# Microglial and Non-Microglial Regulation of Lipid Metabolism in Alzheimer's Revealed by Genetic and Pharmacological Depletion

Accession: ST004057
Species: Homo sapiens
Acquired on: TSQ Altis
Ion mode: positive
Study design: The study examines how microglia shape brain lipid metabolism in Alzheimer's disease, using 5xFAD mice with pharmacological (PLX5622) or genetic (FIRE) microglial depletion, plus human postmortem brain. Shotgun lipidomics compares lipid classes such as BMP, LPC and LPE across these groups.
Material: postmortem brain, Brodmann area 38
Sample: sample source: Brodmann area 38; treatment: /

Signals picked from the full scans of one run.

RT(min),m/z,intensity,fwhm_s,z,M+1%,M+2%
0.52,659.2,4.7e5,35,-,-,-
0.52,715.2,4.6e5,20,-,-,-
0.52,641.9,4.5e5,34,-,-,-
0.52,598.2,4.5e5,8,-,-,-
0.52,884.4,4.0e5,26,-,-,-
0.53,780.2,9.0e5,24,-,-,-
0.53,699.1,7.2e5,40,-,-,-
0.53,551.8,5.6e5,14,-,-,-
0.53,702.9,5.1e5,288,-,-,-
0.53,913.8,5.1e5,26,-,-,-
0.53,717.9,4.1e5,12,-,-,-
0.55,694.4,1.5e6,304,-,-,-
0.55,735.9,6.6e5,15,-,-,-
0.55,568.1,5.6e5,25,-,-,-
0.55,569.4,5.0e5,28,-,-,-
0.55,636.6,4.9e5,30,-,-,-
0.55,871.6,4.1e5,297,-,-,-
0.55,828.2,4.0e5,20,-,-,-
0.57,724.9,7.6e5,7,-,-,-
0.57,733.6,6.9e5,10,-,-,-
0.57,634.1,6.6e5,28,-,-,-
0.57,630.8,5.7e5,21,-,-,-
0.57,660.3,5.5e5,22,-,-,-
0.57,684.8,5.1e5,17,-,-,-
0.57,608.2,4.9e5,32,-,-,-
0.57,610.7,4.8e5,25,-,-,-
0.57,824.3,4.6e5,15,-,-,-
0.57,744.4,4.5e5,36,-,-,-
0.57,859.1,4.5e5,43,-,-,-
0.57,901.5,3.9e5,295,-,-,-
0.57,873.6,3.9e5,282,-,-,-
0.57,830.1,3.9e5,21,-,-,-
0.58,632.4,6.6e5,296,-,-,-
0.58,622.0,4.5e5,30,-,-,-
0.60,723.9,7.1e5,8,-,-,-
0.60,675.2,7.0e5,10,-,-,-
0.60,588.9,5.7e5,25,-,-,-
0.60,772.3,5.2e5,9,-,-,-
0.60,700.1,4.9e5,13,-,-,-
0.60,550.8,4.8e5,12,-,-,-
0.60,909.1,4.3e5,20,-,-,-
0.62,688.4,7.2e5,7,-,-,-
0.62,666.2,5.1e5,10,-,-,-
0.62,702.3,4.1e5,22,-,-,-
0.62,509.2,4.0e5,45,-,-,-
0.62,553.4,3.8e5,8,-,-,-
0.63,763.2,8.2e5,8,-,-,-
0.63,638.8,7.9e5,293,-,-,-
0.63,730.4,7.8e5,23,-,-,-
0.63,662.6,7.1e5,26,1,62,-
0.63,678.0,5.7e5,20,-,-,-
0.63,590.0,5.5e5,23,-,-,-
0.63,726.6,4.7e5,49,-,-,-
0.63,971.0,4.6e5,266,-,-,-
0.63,582.1,4.1e5,40,-,-,-
0.63,883.9,3.9e5,13,-,-,-
0.65,719.2,7.0e5,4,-,-,-
0.65,723.2,6.0e5,7,-,-,-
0.65,751.7,5.0e5,7,-,-,-
0.65,587.1,4.1e5,40,-,-,-
0.65,884.7,3.8e5,21,-,-,-
0.67,591.0,7.5e5,4,-,-,-
0.67,700.9,6.6e5,17,-,-,-
0.67,831.6,6.4e5,20,-,-,-
0.67,899.5,6.3e5,18,-,-,-
0.67,649.6,5.9e5,39,-,-,-
0.67,566.6,5.5e5,7,-,-,-
0.67,604.7,4.7e5,19,-,-,-
0.68,629.4,1.1e6,12,-,-,-
0.68,836.9,5.5e5,11,-,-,-
0.68,574.9,5.2e5,10,-,-,-
0.68,586.2,4.9e5,33,-,-,-
0.68,717.4,4.5e5,25,-,-,-
0.68,835.3,4.2e5,277,-,-,-
0.70,651.4,9.9e5,18,-,-,-
0.70,710.5,8.0e5,287,-,-,-
0.70,538.5,7.9e5,9,-,-,-
0.70,685.8,5.9e5,25,-,-,-
0.70,805.7,5.8e5,281,-,-,-
0.70,653.0,5.4e5,8,-,-,-
0.70,913.5,5.0e5,269,-,-,-
0.70,745.8,4.3e5,16,-,-,-
0.70,535.3,4.2e5,38,-,-,-
0.70,875.8,3.8e5,16,-,-,-
0.72,539.2,8.0e5,6,1,42,-
0.72,611.4,5.2e5,30,-,-,-
0.72,616.0,5.1e5,17,-,-,-
0.72,537.0,4.3e5,12,-,-,-
0.72,596.8,3.9e5,4,-,-,-
0.73,599.0,6.4e5,48,1,61,-
0.73,711.1,6.3e5,12,-,-,-
0.73,627.9,5.7e5,23,-,-,-
0.73,690.4,4.5e5,25,-,-,-
0.73,603.7,4.5e5,16,-,-,-
0.73,948.9,3.8e5,40,-,-,-
0.75,904.6,6.6e5,10,-,-,-
0.75,718.8,5.9e5,17,-,-,-
0.75,639.4,5.2e5,16,-,-,-
0.75,593.5,5.0e5,11,-,-,-
0.75,615.2,4.4e5,17,-,-,-
0.75,561.2,4.4e5,14,-,-,-
0.75,553.1,4.3e5,10,-,-,-
0.77,696.4,6.8e5,289,-,-,-
0.77,777.5,6.6e5,33,-,-,-
0.77,691.0,5.9e5,32,-,-,-
0.77,648.0,5.3e5,29,-,-,-
0.78,669.9,9.4e5,20,-,-,-
0.78,887.0,6.1e5,31,-,-,-
0.78,570.6,4.4e5,7,-,-,-
0.78,573.8,4.1e5,7,-,-,-
0.80,689.3,9.7e5,275,-,-,-
0.80,655.1,7.7e5,43,-,-,-
0.80,687.0,5.5e5,34,-,-,-
0.80,671.7,5.4e5,18,-,-,-
0.80,603.3,5.3e5,13,-,-,-
0.80,896.5,4.4e5,5,-,-,-
0.80,751.4,4.3e5,8,-,-,-
0.80,821.2,4.3e5,8,-,-,-
0.82,802.5,9.8e5,298,-,-,-
0.82,600.6,7.2e5,280,-,-,-
0.82,840.2,5.6e5,257,-,-,-
0.82,673.5,5.5e5,22,-,-,-
0.82,665.8,4.7e5,264,-,-,-
0.82,779.1,4.5e5,11,-,-,-
0.82,584.8,4.4e5,18,-,-,-
0.82,898.1,4.4e5,14,-,-,-
0.82,885.1,4.0e5,260,-,-,-
0.82,890.3,4.0e5,15,1,89,-
0.82,807.1,4.0e5,6,-,-,-
0.83,625.8,8.1e5,41,-,-,-
0.83,650.2,6.4e5,288,-,-,-
0.83,594.3,5.4e5,27,-,-,-
0.83,576.5,4.7e5,13,-,-,-
0.85,689.0,8.1e5,27,-,-,-
0.85,743.9,5.9e5,268,-,-,-
0.85,964.7,5.5e5,261,-,-,-
0.85,684.8,5.5e5,252,-,-,-
0.85,576.9,5.2e5,29,-,-,-
0.85,744.7,5.1e5,280,-,-,-
0.85,620.6,5.1e5,7,-,-,-
0.85,646.0,4.8e5,13,-,-,-
0.85,934.8,4.4e5,15,-,-,-
0.85,548.8,4.2e5,10,-,-,-
0.85,883.7,4.0e5,12,-,-,-
0.87,728.4,1.1e6,265,-,-,-
0.87,669.3,1.0e6,265,-,-,-
0.87,631.7,6.5e5,254,-,-,-
0.87,674.9,6.5e5,19,-,-,-
0.87,644.5,5.8e5,8,-,-,-
0.87,732.7,5.5e5,18,-,-,-
0.87,573.2,5.3e5,29,-,-,-
0.87,827.8,5.2e5,272,-,-,-
0.87,598.5,4.8e5,11,-,-,-
0.87,551.4,4.4e5,6,-,-,-
0.87,596.7,4.4e5,7,-,-,-
0.87,614.2,4.4e5,9,-,-,-
0.87,820.2,4.1e5,19,-,-,-
0.87,559.5,3.9e5,8,-,-,-
0.87,628.4,3.8e5,10,-,-,-
0.89,752.6,1.2e6,40,-,-,-
0.89,786.3,6.8e5,251,-,-,-
0.89,578.5,5.0e5,20,-,-,-
0.89,599.3,4.9e5,13,-,-,-
0.89,643.5,4.9e5,256,-,-,-
0.89,751.7,4.8e5,7,-,-,-
0.89,537.3,4.2e5,11,-,-,-
0.89,633.8,4.0e5,7,-,-,-
0.89,586.7,4.0e5,4,-,-,-
0.90,565.2,2.1e6,7,-,-,-
0.90,743.4,7.5e5,291,-,-,-
0.90,777.8,6.1e5,264,-,-,-
0.90,566.6,5.4e5,7,-,-,-
0.90,624.1,5.2e5,274,-,-,-
0.90,564.3,4.4e5,11,-,-,-
0.90,688.0,4.3e5,17,-,-,-
0.90,574.5,4.0e5,16,-,-,-
0.92,567.1,6.6e5,11,-,-,-
0.92,715.2,5.6e5,13,-,-,-
0.92,701.2,5.3e5,305,-,-,-
0.92,725.0,4.9e5,8,-,-,-
0.92,824.9,4.8e5,256,-,-,-
0.92,709.7,4.7e5,7,-,-,-
0.92,851.6,4.5e5,278,-,-,-
0.92,567.9,4.4e5,11,-,-,-
0.92,745.4,4.3e5,269,-,-,-
0.92,568.8,3.9e5,10,-,-,-
0.94,621.3,8.7e5,255,-,-,-
0.94,670.5,6.7e5,262,-,-,-
0.94,660.6,6.2e5,260,-,-,-
0.94,750.1,5.5e5,14,1,73,-
0.94,755.1,5.5e5,249,-,-,-
0.94,512.2,4.9e5,19,-,-,-
0.94,903.6,4.2e5,249,-,-,-
0.94,960.0,4.0e5,284,-,-,-
0.95,736.0,9.7e5,15,-,-,-
0.95,645.4,8.4e5,290,-,-,-
0.95,735.3,7.5e5,15,-,-,-
0.95,554.9,5.8e5,7,-,-,-
0.95,637.7,5.5e5,284,-,-,-
0.95,556.8,5.5e5,29,-,-,-
